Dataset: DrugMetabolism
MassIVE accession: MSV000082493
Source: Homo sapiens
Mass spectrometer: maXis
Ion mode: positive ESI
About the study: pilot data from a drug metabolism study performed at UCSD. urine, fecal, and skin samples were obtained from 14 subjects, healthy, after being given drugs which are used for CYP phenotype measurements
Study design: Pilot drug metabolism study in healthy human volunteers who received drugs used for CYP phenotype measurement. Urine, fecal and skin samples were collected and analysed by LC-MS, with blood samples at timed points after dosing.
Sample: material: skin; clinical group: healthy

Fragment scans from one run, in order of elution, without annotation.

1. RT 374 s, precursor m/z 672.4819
# Product m/z,Rel. Int. [%]
108.0824,100
117.0866,100
137.1024,46
166.1251,48
175.1322,69
186.1230,48
215.1494,49
233.1756,55
423.3629,34
505.3371,37

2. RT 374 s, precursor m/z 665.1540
# Product m/z,Rel. Int. [%]
108.0823,80
115.0718,38
117.0876,100
137.1026,37
157.1198,24
166.1286,43
175.1299,62
233.1751,49
291.2141,23
663.4633,42

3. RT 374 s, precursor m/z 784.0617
# Product m/z,Rel. Int. [%]
115.0716,29
117.0855,31
175.1281,41
186.1230,37
233.1767,31
244.1646,37
273.1878,32
365.1294,36
621.4231,35
784.0601,100

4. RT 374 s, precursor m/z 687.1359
# Product m/z,Rel. Int. [%]
108.0816,8
175.1277,8
244.1593,7
248.1622,5
666.6306,5
683.5455,6
684.6486,15
685.4422,7
685.5212,6
687.1365,100

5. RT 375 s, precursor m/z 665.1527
# Product m/z,Rel. Int. [%]
108.0826,48
115.0715,20
117.0874,89
137.1040,43
166.1259,43
175.1317,100
233.1737,53
291.2174,27
663.4741,24
663.5082,20

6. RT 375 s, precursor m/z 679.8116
# Product m/z,Rel. Int. [%]
115.0707,5
117.0883,6
186.1196,6
286.8605,8
337.1049,40
338.1075,7
365.1361,100
366.1414,22
409.7694,7
676.7912,6

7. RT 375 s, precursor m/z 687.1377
# Product m/z,Rel. Int. [%]
108.0835,7
117.0864,6
175.1315,21
244.1637,7
267.1775,7
666.6378,11
667.6456,6
684.6444,11
685.4391,7
687.1377,100

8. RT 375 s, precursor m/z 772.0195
# Product m/z,Rel. Int. [%]
117.0864,70
175.1314,52
186.1218,64
215.1440,54
244.1658,55
273.1876,47
447.2981,52
505.3353,47
563.3776,48
772.0152,100

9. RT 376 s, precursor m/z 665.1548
# Product m/z,Rel. Int. [%]
99.0772,21
108.0823,60
115.0706,33
117.0875,100
137.1036,37
157.1196,31
166.1252,36
175.1306,93
233.1723,41
291.2180,21

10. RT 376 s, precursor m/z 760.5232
# Product m/z,Rel. Int. [%]
87.0395,41
108.0812,53
115.0714,30
117.0874,75
137.1040,60
166.1254,36
175.1303,100
204.1541,33
233.1743,53
262.1941,33

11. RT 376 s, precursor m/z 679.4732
# Product m/z,Rel. Int. [%]
117.0882,9
175.1317,8
186.1229,10
337.1039,53
338.1081,12
365.1365,100
366.1412,28
367.1393,9
447.2938,10
467.3173,10

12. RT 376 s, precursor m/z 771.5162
# Product m/z,Rel. Int. [%]
117.0875,50
186.1231,30
215.1469,28
244.1660,34
273.1876,25
389.2510,25
447.2890,35
505.3354,25
737.5024,25
771.5152,100

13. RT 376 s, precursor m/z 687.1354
# Product m/z,Rel. Int. [%]
99.0737,5
117.0868,10
157.0989,5
233.1790,5
666.6403,6
667.6517,6
684.5496,5
684.6461,8
685.4440,6
687.1367,100

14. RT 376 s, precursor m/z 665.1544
# Product m/z,Rel. Int. [%]
99.0764,21
108.0820,59
115.0711,28
117.0872,93
137.1033,38
166.1276,35
175.1306,100
233.1723,46
291.2153,19
663.4556,20

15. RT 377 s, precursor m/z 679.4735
# Product m/z,Rel. Int. [%]
247.8305,9
337.1056,46
338.1084,14
351.2266,9
365.1367,100
366.1405,26
409.2636,8
438.2882,8
447.2973,8
467.3083,9

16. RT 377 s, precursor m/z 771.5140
# Product m/z,Rel. Int. [%]
99.0750,18
117.0880,24
175.1310,25
186.1228,34
215.1426,27
244.1650,30
447.2917,22
621.4186,22
769.6726,20
771.5153,100

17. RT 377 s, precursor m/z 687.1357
# Product m/z,Rel. Int. [%]
99.0746,8
117.0864,15
175.1302,6
233.1749,6
282.2747,6
603.4382,7
666.6284,8
684.6511,9
685.5220,5
687.1367,100

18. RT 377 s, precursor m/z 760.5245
# Product m/z,Rel. Int. [%]
87.0396,50
108.0813,30
117.0866,90
137.1039,35
166.1244,39
175.1323,100
233.1741,67
258.1640,29
262.1928,33
291.2174,27

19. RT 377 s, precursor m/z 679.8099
# Product m/z,Rel. Int. [%]
186.1228,8
215.1437,11
247.8315,13
337.1054,49
365.1364,100
366.1386,19
438.2931,8
467.3121,9
603.4393,9
677.4532,8

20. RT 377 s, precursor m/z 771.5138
# Product m/z,Rel. Int. [%]
99.0753,24
108.0805,19
115.0716,19
117.0869,35
166.1263,23
175.1314,35
215.1456,19
233.1720,26
244.1667,22
771.5153,100

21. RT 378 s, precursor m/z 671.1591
# Product m/z,Rel. Int. [%]
108.0820,76
115.0713,40
117.0872,100
137.1045,90
157.1197,51
166.1255,78
175.1314,84
186.1226,43
215.1497,42
233.1744,50

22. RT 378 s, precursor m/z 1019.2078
# Product m/z,Rel. Int. [%]
175.1293,3
273.1880,3
853.5853,3
911.6244,3
1015.7433,3
1016.2398,9
1016.7224,12
1017.2318,4
1017.6826,7
1019.2098,100

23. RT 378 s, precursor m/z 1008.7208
# Product m/z,Rel. Int. [%]
117.0869,100
244.1663,72
273.1868,61
302.2047,63
563.3758,87
621.4183,60
679.4539,58
737.5012,52
795.5386,64
853.5933,55

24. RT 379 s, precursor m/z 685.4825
# Product m/z,Rel. Int. [%]
117.0868,28
155.0703,23
157.0997,25
175.1323,24
291.2207,24
603.4445,100
604.4462,47
666.6343,26
683.5046,36
683.5430,45

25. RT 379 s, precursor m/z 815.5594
# Product m/z,Rel. Int. [%]
115.0730,4
117.0870,4
175.1293,6
337.1141,4
355.0664,6
634.5731,5
735.5161,6
811.6108,6
813.5826,11
815.5552,100

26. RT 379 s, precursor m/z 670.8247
# Product m/z,Rel. Int. [%]
108.0821,85
117.0885,95
137.1028,81
157.1202,47
166.1248,69
175.1309,100
186.1210,51
215.1464,52
233.1722,71
505.3365,46

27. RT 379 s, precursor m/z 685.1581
# Product m/z,Rel. Int. [%]
117.0836,27
175.1308,41
186.1257,30
233.1782,26
244.1633,29
261.1383,27
467.8141,36
603.4431,100
604.4495,62
683.5227,35

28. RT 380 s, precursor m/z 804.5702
# Product m/z,Rel. Int. [%]
117.0872,76
175.1331,49
186.1214,100
215.1424,83
244.1661,42
272.1801,41
273.1850,69
302.2070,55
331.2277,68
447.2919,40

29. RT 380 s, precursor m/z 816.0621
# Product m/z,Rel. Int. [%]
117.0878,6
175.1344,7
186.1218,5
215.1452,3
652.5815,9
813.0731,7
813.5840,12
814.0760,9
814.5499,44
816.0599,100

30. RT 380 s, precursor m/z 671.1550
# Product m/z,Rel. Int. [%]
108.0821,96
117.0867,100
137.1026,59
166.1265,47
175.1310,97
186.1221,47
195.1471,58
233.1724,62
505.3315,39
563.3832,40

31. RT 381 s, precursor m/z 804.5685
# Product m/z,Rel. Int. [%]
115.0724,50
117.0886,65
157.1188,57
175.1314,46
186.1211,84
215.1438,83
233.1745,53
244.1640,86
273.1849,100
302.2090,74

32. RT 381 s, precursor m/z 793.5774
# Product m/z,Rel. Int. [%]
108.0823,42
117.0868,65
137.1047,37
157.1215,38
166.1258,43
175.1306,100
204.1549,37
233.1748,86
262.1958,61
291.2174,49

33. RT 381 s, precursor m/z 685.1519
# Product m/z,Rel. Int. [%]
108.0810,31
117.0868,48
137.1048,24
157.1293,29
175.1294,100
213.1170,23
233.1718,39
331.2133,24
366.1367,23
679.4585,25

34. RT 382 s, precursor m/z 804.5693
# Product m/z,Rel. Int. [%]
117.0869,70
175.1306,46
186.1221,100
215.1430,78
244.1653,75
273.1859,88
302.2072,47
447.2911,41
563.3765,42
801.0386,47

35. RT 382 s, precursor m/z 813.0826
# Product m/z,Rel. Int. [%]
157.1222,33
175.1313,33
186.1259,50
273.1853,89
302.2072,55
447.2924,34
563.3773,45
621.4155,83
811.5447,43
813.0833,100

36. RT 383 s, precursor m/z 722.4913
# Product m/z,Rel. Int. [%]
439.2050,9
495.2677,23
551.3288,24
552.3365,11
607.3912,40
608.3918,18
663.4533,100
664.4564,41
665.4565,9
685.4328,14

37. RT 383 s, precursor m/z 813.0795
# Product m/z,Rel. Int. [%]
117.0884,18
186.1255,18
291.2203,15
302.2077,24
389.2545,16
505.3315,16
563.3840,20
622.4197,15
679.4752,21
813.0804,100

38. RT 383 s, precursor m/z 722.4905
# Product m/z,Rel. Int. [%]
439.2030,12
495.2687,24
496.2690,10
551.3290,39
552.3352,12
607.3902,43
608.3928,22
663.4528,100
664.4543,47
685.4382,17

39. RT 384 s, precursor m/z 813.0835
# Product m/z,Rel. Int. [%]
117.0866,32
157.1154,25
233.1738,21
244.1642,23
273.1864,21
447.2886,26
505.3339,26
621.4184,26
679.4686,31
813.0833,100

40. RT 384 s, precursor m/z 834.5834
# Product m/z,Rel. Int. [%]
99.0765,23
117.0857,25
173.0760,100
175.1295,32
186.1197,36
215.1423,35
244.1629,22
273.1854,20
331.2344,34
621.4159,21

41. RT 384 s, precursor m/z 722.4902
# Product m/z,Rel. Int. [%]
439.2032,10
495.2661,20
551.3303,29
552.3317,13
607.3912,39
608.3948,22
663.4550,100
664.4563,46
665.4617,11
685.4354,12

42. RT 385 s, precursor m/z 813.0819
# Product m/z,Rel. Int. [%]
101.0908,44
117.0875,36
175.1333,41
186.1218,40
244.1637,37
447.2943,55
563.3812,58
679.4550,55
795.5571,36
813.0806,100

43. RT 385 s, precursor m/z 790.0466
# Product m/z,Rel. Int. [%]
108.0820,52
115.0699,59
117.0879,100
137.1021,42
166.1271,53
175.1306,97
204.1534,52
233.1728,100
262.1943,52
291.2171,46

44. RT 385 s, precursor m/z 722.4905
# Product m/z,Rel. Int. [%]
495.2660,18
496.2665,7
551.3303,26
552.3336,8
607.3914,36
608.3964,18
663.4542,100
664.4578,46
665.4600,9
685.4350,14

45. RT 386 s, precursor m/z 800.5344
# Product m/z,Rel. Int. [%]
117.0877,37
157.1167,24
186.1214,60
215.1451,32
244.1638,47
273.1875,40
505.3335,33
621.4149,30
737.5038,26
800.5382,100

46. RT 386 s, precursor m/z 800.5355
# Product m/z,Rel. Int. [%]
99.0775,35
117.0884,38
175.1328,28
186.1216,55
215.1423,52
244.1649,40
273.1877,48
563.3716,31
679.4572,25
800.5365,100

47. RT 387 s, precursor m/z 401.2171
# Product m/z,Rel. Int. [%]
115.1458,17
163.0750,70
287.1316,13
352.6811,100
353.1834,25
353.6803,25
354.1877,13
357.9965,24
367.9962,11
399.3061,95

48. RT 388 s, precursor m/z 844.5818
# Product m/z,Rel. Int. [%]
157.1275,7
186.1219,8
215.1427,9
505.3251,8
664.6227,8
682.6388,20
841.5866,11
842.1180,11
842.2477,11
844.5764,100

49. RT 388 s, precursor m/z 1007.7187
# Product m/z,Rel. Int. [%]
117.0866,55
186.1244,50
273.1882,46
302.2086,54
389.2706,48
563.3796,70
621.4195,78
679.4627,57
737.5015,100
795.5284,47

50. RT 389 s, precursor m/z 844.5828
# Product m/z,Rel. Int. [%]
99.0767,6
117.0875,9
175.1327,7
215.1410,6
682.6401,8
841.9171,8
842.2468,13
842.5891,7
842.9247,7
844.5758,100

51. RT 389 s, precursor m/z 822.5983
# Product m/z,Rel. Int. [%]
108.0818,47
115.0715,38
117.0870,100
137.1039,52
157.1199,38
166.1240,35
175.1304,57
233.1779,67
262.1942,47
291.2163,26

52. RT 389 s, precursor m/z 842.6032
# Product m/z,Rel. Int. [%]
101.0920,44
175.1315,84
233.1735,77
253.8408,41
273.1930,47
283.2625,57
445.2804,42
505.3312,47
682.6246,100
839.6293,79

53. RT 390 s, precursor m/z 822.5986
# Product m/z,Rel. Int. [%]
108.0815,31
115.0726,22
117.0866,70
137.1055,47
166.1226,29
175.1320,100
233.1745,84
262.1968,25
291.2186,31
320.7427,22

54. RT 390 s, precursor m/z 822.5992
# Product m/z,Rel. Int. [%]
101.0914,29
108.0807,97
115.0708,32
117.0875,71
137.1024,43
157.1202,29
175.1302,100
195.1484,35
233.1725,95
291.2154,38

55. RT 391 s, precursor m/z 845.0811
# Product m/z,Rel. Int. [%]
206.1412,3
506.3392,3
841.5923,4
841.9174,4
842.0996,5
842.2605,2
842.6067,5
843.1118,3
843.5724,28
845.0815,100

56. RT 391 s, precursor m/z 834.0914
# Product m/z,Rel. Int. [%]
117.0865,65
186.1217,100
215.1436,98
244.1651,80
273.1850,90
389.2534,69
447.2933,60
563.3798,55
621.4208,62
679.4612,57

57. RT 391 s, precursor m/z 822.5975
# Product m/z,Rel. Int. [%]
99.0751,28
108.0819,27
117.0879,70
137.1039,40
166.1244,29
175.1313,100
204.1523,53
233.1729,74
262.1958,38
291.2163,41

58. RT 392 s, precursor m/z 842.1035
# Product m/z,Rel. Int. [%]
108.0828,38
117.0849,60
175.1335,41
273.1873,51
389.2481,40
447.2943,81
505.3385,47
563.3760,41
680.4622,41
842.0965,100

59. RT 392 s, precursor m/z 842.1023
# Product m/z,Rel. Int. [%]
99.0744,15
117.0878,22
175.1282,24
215.1460,33
233.1750,15
505.3391,14
563.3771,14
621.4105,18
795.5361,18
842.1039,100

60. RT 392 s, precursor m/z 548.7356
# Product m/z,Rel. Int. [%]
108.0834,76
115.0711,31
117.0869,100
137.1039,36
175.1316,86
204.1523,22
233.1731,17
234.1866,16
337.1068,46
545.4234,24

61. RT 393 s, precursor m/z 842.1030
# Product m/z,Rel. Int. [%]
117.0866,21
175.1307,22
186.1199,23
244.1661,26
331.2231,26
389.2537,18
505.3374,21
737.4954,31
795.5433,24
842.1033,100

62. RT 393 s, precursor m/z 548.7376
# Product m/z,Rel. Int. [%]
87.0389,28
99.0764,26
108.0818,100
117.0890,77
137.1038,22
166.1219,19
175.1321,49
291.2161,15
309.2357,14
337.1057,15

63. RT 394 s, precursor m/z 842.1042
# Product m/z,Rel. Int. [%]
175.1299,19
244.1663,14
273.1890,18
302.2137,21
389.2500,14
505.3353,20
621.4119,14
737.4957,14
834.0996,15
842.1024,100

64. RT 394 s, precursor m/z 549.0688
# Product m/z,Rel. Int. [%]
87.0396,14
108.0829,100
115.0716,28
117.0865,72
137.1020,24
175.1298,44
233.1752,47
298.3486,16
337.1058,27
367.2686,15

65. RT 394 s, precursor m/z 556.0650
# Product m/z,Rel. Int. [%]
108.0821,83
117.0873,49
137.1021,48
175.1303,54
195.8026,36
273.1918,33
411.3672,58
553.4406,100
554.4498,31
554.4736,27

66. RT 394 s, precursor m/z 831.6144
# Product m/z,Rel. Int. [%]
117.0878,60
175.1316,69
186.1224,100
215.1428,91
244.1647,63
273.1864,88
302.2061,52
447.2937,52
829.5540,88
830.0583,76

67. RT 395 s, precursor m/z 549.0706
# Product m/z,Rel. Int. [%]
87.0388,20
108.0811,72
117.0880,100
137.1049,39
157.1237,19
175.1306,65
233.1761,27
234.1752,14
291.2204,17
337.1067,32

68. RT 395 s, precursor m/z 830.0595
# Product m/z,Rel. Int. [%]
117.0870,62
186.1223,66
215.1433,60
233.1728,54
244.1655,62
302.2083,51
389.2512,58
447.2948,51
621.4145,49
830.0573,100

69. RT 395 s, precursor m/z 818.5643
# Product m/z,Rel. Int. [%]
99.0762,26
108.0827,43
115.0723,43
117.0879,85
137.1045,45
175.1308,100
204.1541,42
233.1734,85
262.1934,54
291.2142,34

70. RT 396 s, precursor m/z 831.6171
# Product m/z,Rel. Int. [%]
175.1316,77
186.1228,96
215.1453,100
244.1647,75
273.1870,90
447.2963,60
563.3716,56
679.4594,49
829.5588,57
830.0582,86

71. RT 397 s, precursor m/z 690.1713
# Product m/z,Rel. Int. [%]
108.0812,30
115.0713,17
137.1023,21
233.1733,24
563.3771,21
686.7979,100
687.1371,100
687.4716,86
687.8023,36
688.1366,19

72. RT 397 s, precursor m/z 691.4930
# Product m/z,Rel. Int. [%]
99.0758,31
108.0813,100
115.0713,33
117.0877,71
166.1278,30
175.1313,56
195.1477,39
195.8021,30
215.1497,29
233.1749,41

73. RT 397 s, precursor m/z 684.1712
# Product m/z,Rel. Int. [%]
108.0822,59
117.0897,64
137.1037,32
175.1308,100
176.1360,30
233.1739,33
291.2173,31
338.1035,30
365.1344,29
366.1419,58

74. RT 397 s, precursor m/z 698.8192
# Product m/z,Rel. Int. [%]
81.0269,52
175.1311,45
186.1228,45
233.1719,48
305.8636,55
331.2176,86
411.3572,53
679.4662,47
695.5597,100
696.4695,72

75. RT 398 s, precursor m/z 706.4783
# Product m/z,Rel. Int. [%]
117.0870,12
167.0384,5
175.1290,14
235.1588,5
309.2219,5
365.1350,100
366.1398,23
496.3282,7
703.4639,5
706.4877,50

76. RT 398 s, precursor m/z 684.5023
# Product m/z,Rel. Int. [%]
108.0823,62
117.0869,100
137.1048,33
157.1177,20
166.1266,53
175.1311,66
233.1736,45
291.2156,27
366.1404,27
367.1421,20

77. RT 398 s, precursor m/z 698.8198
# Product m/z,Rel. Int. [%]
99.0771,46
117.0885,42
186.1198,42
233.1784,43
496.8404,58
554.3715,45
695.5441,49
696.1336,100
696.4600,51
696.6114,66

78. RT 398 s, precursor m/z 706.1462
# Product m/z,Rel. Int. [%]
117.0906,6
137.1045,5
157.1167,3
175.1315,9
195.1088,4
365.1372,100
366.1388,16
409.7663,4
703.4940,5
706.1473,55

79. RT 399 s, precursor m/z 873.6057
# Product m/z,Rel. Int. [%]
87.0383,9
117.0874,7
185.1097,6
309.2729,7
679.4723,8
737.5100,6
871.1415,7
871.6204,10
872.0764,8
873.5990,100

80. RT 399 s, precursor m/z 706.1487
# Product m/z,Rel. Int. [%]
81.0259,5
115.0745,7
117.0864,14
175.1357,4
233.1691,4
365.1370,100
366.1393,20
679.4656,4
703.5006,7
706.1465,43

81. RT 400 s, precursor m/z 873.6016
# Product m/z,Rel. Int. [%]
175.1300,7
243.1574,4
331.2284,4
447.2971,4
447.8119,3
869.6091,3
869.6526,5
871.1249,14
871.6295,13
873.6026,100

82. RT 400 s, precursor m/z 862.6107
# Product m/z,Rel. Int. [%]
175.1282,48
186.1221,51
215.1462,60
445.2798,43
858.5775,54
858.6665,100
859.0785,70
859.5752,49
859.6832,35
860.9296,35

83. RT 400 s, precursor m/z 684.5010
# Product m/z,Rel. Int. [%]
99.0776,28
108.0811,52
115.0713,40
117.0862,92
137.1032,61
159.1365,26
175.1301,100
233.1724,50
291.2139,28
366.1428,28

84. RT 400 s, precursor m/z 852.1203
# Product m/z,Rel. Int. [%]
108.0828,39
115.0731,40
117.0883,68
137.1045,48
166.1273,37
175.1318,100
233.1748,59
283.2634,57
291.2159,28
599.4447,27

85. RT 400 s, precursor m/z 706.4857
# Product m/z,Rel. Int. [%]
117.0867,12
175.1286,11
193.7698,6
233.1808,11
365.1377,100
366.1399,33
367.1485,7
496.8331,6
699.1572,5
706.4814,63

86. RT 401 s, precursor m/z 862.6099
# Product m/z,Rel. Int. [%]
101.0914,45
117.0863,66
185.1138,50
186.1216,56
244.1643,100
273.1881,85
331.2292,48
621.4241,44
858.5825,67
859.0760,73

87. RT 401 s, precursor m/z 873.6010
# Product m/z,Rel. Int. [%]
117.0865,3
175.1291,3
215.1363,3
244.1653,4
360.2451,3
447.2908,3
737.5131,3
871.1243,10
871.6459,7
873.6010,100

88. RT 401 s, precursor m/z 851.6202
# Product m/z,Rel. Int. [%]
108.0821,40
117.0858,77
137.1047,44
157.1208,42
166.1249,33
175.1306,100
233.1755,43
262.1964,45
283.2630,35
291.2128,42

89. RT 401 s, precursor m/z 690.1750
# Product m/z,Rel. Int. [%]
108.0810,100
117.0874,77
137.1039,44
157.1248,39
175.1334,73
195.1488,49
215.1501,40
389.2497,36
686.8036,58
687.1329,62

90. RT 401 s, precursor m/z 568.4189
# Product m/z,Rel. Int. [%]
99.0744,34
108.0839,59
115.0663,15
117.0856,100
157.1180,19
176.1305,14
195.1455,19
233.1758,30
563.3647,17
565.4816,46

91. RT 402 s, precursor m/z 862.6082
# Product m/z,Rel. Int. [%]
117.0874,70
175.1299,55
186.1227,88
244.1633,51
273.1861,84
302.2072,63
447.2923,49
858.5808,85
859.0787,100
859.5854,72

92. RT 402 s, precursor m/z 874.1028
# Product m/z,Rel. Int. [%]
87.0396,3
117.0882,3
233.1775,3
505.3308,2
679.4698,3
871.1222,8
871.6310,9
872.1322,4
872.5952,34
874.1015,100

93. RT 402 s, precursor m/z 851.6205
# Product m/z,Rel. Int. [%]
108.0812,56
115.0714,58
117.0883,74
137.1039,29
157.1216,35
166.1258,35
175.1313,100
233.1740,69
262.1950,30
291.2157,43

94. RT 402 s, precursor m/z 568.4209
# Product m/z,Rel. Int. [%]
99.0759,17
108.0824,100
117.0831,20
157.1228,12
166.1219,11
175.1295,48
365.1289,12
565.4835,19
566.4925,16
566.5676,12

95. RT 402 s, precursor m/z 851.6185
# Product m/z,Rel. Int. [%]
101.0910,39
108.0832,31
117.0862,61
137.1026,34
166.1255,43
175.1303,100
204.1519,54
233.1733,92
262.1947,58
291.2159,61

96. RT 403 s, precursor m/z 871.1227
# Product m/z,Rel. Int. [%]
117.0893,55
215.1634,24
233.1664,31
505.3387,40
563.3719,35
621.4174,42
622.4238,27
679.4597,24
737.5016,26
871.1229,100

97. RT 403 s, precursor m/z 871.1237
# Product m/z,Rel. Int. [%]
115.0749,17
117.0878,24
186.1192,23
505.3347,26
506.3344,19
563.3843,40
621.4197,39
737.5006,22
853.5802,17
871.1212,100

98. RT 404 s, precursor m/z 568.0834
# Product m/z,Rel. Int. [%]
108.0823,54
115.0731,32
117.0886,100
137.1057,32
157.1189,42
166.1273,45
175.1312,62
233.1741,42
411.3622,62
565.4761,31

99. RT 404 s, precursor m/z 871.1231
# Product m/z,Rel. Int. [%]
157.1180,32
175.1326,25
186.1213,36
244.1617,23
360.2451,32
389.2713,22
505.3376,23
563.3817,20
621.4125,22
871.1171,100

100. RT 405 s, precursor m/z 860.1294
# Product m/z,Rel. Int. [%]
117.0872,59
175.1309,60
186.1217,60
215.1432,69
244.1656,78
273.1866,100
389.2529,65
505.3340,81
621.4173,73
858.5770,99
